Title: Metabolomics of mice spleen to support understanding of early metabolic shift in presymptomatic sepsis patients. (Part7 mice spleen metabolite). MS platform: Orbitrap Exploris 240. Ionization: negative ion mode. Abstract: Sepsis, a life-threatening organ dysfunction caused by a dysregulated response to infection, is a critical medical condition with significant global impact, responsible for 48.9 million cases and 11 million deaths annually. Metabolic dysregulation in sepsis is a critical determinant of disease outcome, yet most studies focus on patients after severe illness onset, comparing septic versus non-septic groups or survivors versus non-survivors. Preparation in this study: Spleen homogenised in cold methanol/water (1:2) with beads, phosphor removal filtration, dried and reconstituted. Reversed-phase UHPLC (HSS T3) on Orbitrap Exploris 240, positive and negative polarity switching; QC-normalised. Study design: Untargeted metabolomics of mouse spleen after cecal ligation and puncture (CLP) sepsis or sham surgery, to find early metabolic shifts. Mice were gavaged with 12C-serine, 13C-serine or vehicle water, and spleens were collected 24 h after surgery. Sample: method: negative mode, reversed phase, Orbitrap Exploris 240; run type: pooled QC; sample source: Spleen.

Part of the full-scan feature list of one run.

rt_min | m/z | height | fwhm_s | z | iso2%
6.32 | 346.198 | 2.4e5 | 3 | - | -
6.32 | 397.068 | 2.4e5 | 3 | - | -
6.32 | 515.239 | 2.3e5 | 2 | - | -
6.32 | 475.011 | 2.2e5 | 3 | - | -
6.32 | 365.131 | 2.0e5 | 3 | - | -
6.32 | 345.125 | 1.9e5 | 3 | - | -
6.32 | 556.242 | 1.9e5 | 3 | - | -
6.32 | 265.133 | 1.8e5 | 3 | - | -
6.32 | 536.310 | 1.5e5 | 3 | - | -
6.32 | 314.133 | 1.4e5 | 3 | - | -
6.32 | 358.084 | 1.3e5 | 3 | - | -
6.32 | 689.400 | 1.2e5 | 3 | 1 | -
6.32 | 556.299 | 1.0e5 | 3 | - | -
6.32 | 442.065 | 9.8e4 | 4 | - | -
6.32 | 357.214 | 9.7e4 | 2 | - | -
6.32 | 318.044 | 9.6e4 | 4 | - | -
6.32 | 312.078 | 8.8e4 | 3 | - | -
6.32 | 333.076 | 8.7e4 | 3 | - | -
6.32 | 571.213 | 8.6e4 | 3 | - | -
6.32 | 255.152 | 8.6e4 | 3 | - | -
6.32 | 203.087 | 8.3e4 | 3 | - | -
6.32 | 342.058 | 8.2e4 | 3 | - | -
6.32 | 517.236 | 7.9e4 | 3 | - | -
6.32 | 403.220 | 7.5e4 | 2 | - | -
6.32 | 362.054 | 7.5e4 | 5 | - | -
6.32 | 287.115 | 6.8e4 | 3 | - | -
6.32 | 344.104 | 6.7e4 | 3 | - | -
6.32 | 348.055 | 6.5e4 | 3 | - | -
6.32 | 572.219 | 6.1e4 | 3 | - | -
6.33 | 513.238 | 4.5e5 | 3 | - | -
6.33 | 319.052 | 4.3e5 | 3 | 1 | 34
6.33 | 328.073 | 2.9e5 | 4 | - | -
6.33 | 576.226 | 2.7e5 | 2 | - | -
6.33 | 523.313 | 2.1e5 | 2 | - | -
6.33 | 546.212 | 1.7e5 | 3 | - | -
6.33 | 529.283 | 1.4e5 | 3 | - | -
6.33 | 415.220 | 1.0e5 | 3 | - | -
6.33 | 387.056 | 9.8e4 | 5 | - | -
6.33 | 273.163 | 9.3e4 | 3 | - | -
6.33 | 342.122 | 8.3e4 | 3 | - | -
6.33 | 626.224 | 8.2e4 | 3 | - | -
6.33 | 480.208 | 7.3e4 | 4 | - | -
6.33 | 741.403 | 7.0e4 | 3 | - | -
6.33 | 327.085 | 6.8e4 | 3 | - | -
6.33 | 542.999 | 6.1e4 | 3 | - | -
6.33 | 464.982 | 5.9e4 | 3 | - | -
6.33 | 130.087 | 5.9e4 | 3 | - | -
6.34 | 314.209 | 2.7e5 | 3 | - | -
6.34 | 727.335 | 2.5e5 | 3 | 2 | -
6.34 | 497.244 | 1.3e5 | 3 | - | -
6.34 | 359.172 | 9.8e4 | 3 | - | -
6.34 | 438.073 | 7.1e4 | 3 | - | -
6.34 | 112.988 | 5.6e4 | 8 | - | -
6.35 | 290.115 | 5.0e5 | 3 | - | -
6.35 | 834.402 | 1.8e5 | 3 | 2 | -
6.35 | 859.445 | 1.7e5 | 3 | - | -
6.35 | 380.183 | 7.3e4 | 3 | - | -
6.35 | 328.188 | 6.2e4 | 3 | - | -
6.35 | 476.217 | 6.1e4 | 3 | - | -
6.35 | 377.027 | 5.9e4 | 4 | - | -
6.36 | 165.019 | 3.4e5 | 5 | 1 | -
6.36 | 691.817 | 2.4e5 | 3 | 2 | -
6.36 | 505.192 | 2.2e5 | 3 | - | -
6.36 | 121.029 | 1.5e5 | 5 | - | -
6.36 | 427.176 | 1.5e5 | 3 | - | -
6.36 | 454.195 | 1.0e5 | 3 | - | -
6.37 | 408.063 | 4.0e5 | 3 | - | -
6.37 | 398.034 | 2.2e5 | 3 | - | -
6.37 | 625.819 | 1.9e5 | 3 | 2 | -
6.37 | 239.903 | 1.5e5 | 41 | - | -
6.37 | 493.304 | 1.4e5 | 3 | - | -
6.37 | 259.130 | 9.3e4 | 3 | - | -
6.37 | 377.133 | 8.9e4 | 3 | - | -
6.37 | 363.065 | 7.9e4 | 3 | - | -
6.37 | 691.392 | 7.0e4 | 3 | - | -
6.37 | 353.036 | 7.0e4 | 3 | - | -
6.37 | 400.030 | 6.0e4 | 3 | - | -
6.39 | 331.141 | 2.7e5 | 3 | - | -
6.39 | 595.271 | 2.6e5 | 3 | - | -
6.39 | 260.104 | 2.5e5 | 3 | - | -
6.39 | 517.255 | 2.1e5 | 3 | 1 | 38
6.39 | 527.287 | 1.6e5 | 3 | - | -
6.39 | 481.278 | 1.5e5 | 3 | - | -
6.39 | 402.178 | 1.3e5 | 3 | - | -
6.39 | 528.268 | 1.3e5 | 3 | - | -
6.39 | 544.275 | 1.2e5 | 3 | 1 | -
6.39 | 762.429 | 8.9e4 | 3 | - | -
6.39 | 472.058 | 8.3e4 | 3 | - | -
6.39 | 485.223 | 7.5e4 | 3 | - | -
6.40 | 364.188 | 2.9e5 | 3 | 1 | 61
6.40 | 444.196 | 2.7e5 | 3 | 1 | -
6.40 | 648.301 | 2.6e5 | 3 | 2 | -
6.40 | 755.367 | 1.9e5 | 3 | 2 | -
6.40 | 346.181 | 1.2e5 | 3 | - | -
6.40 | 401.204 | 8.2e4 | 3 | - | -
6.40 | 478.181 | 6.4e4 | 3 | - | -
6.40 | 460.192 | 6.0e4 | 2 | - | -
6.40 | 376.209 | 5.7e4 | 5 | - | -
6.41 | 293.114 | 3.6e5 | 3 | 1 | -
6.41 | 709.858 | 3.3e5 | 3 | 2 | -
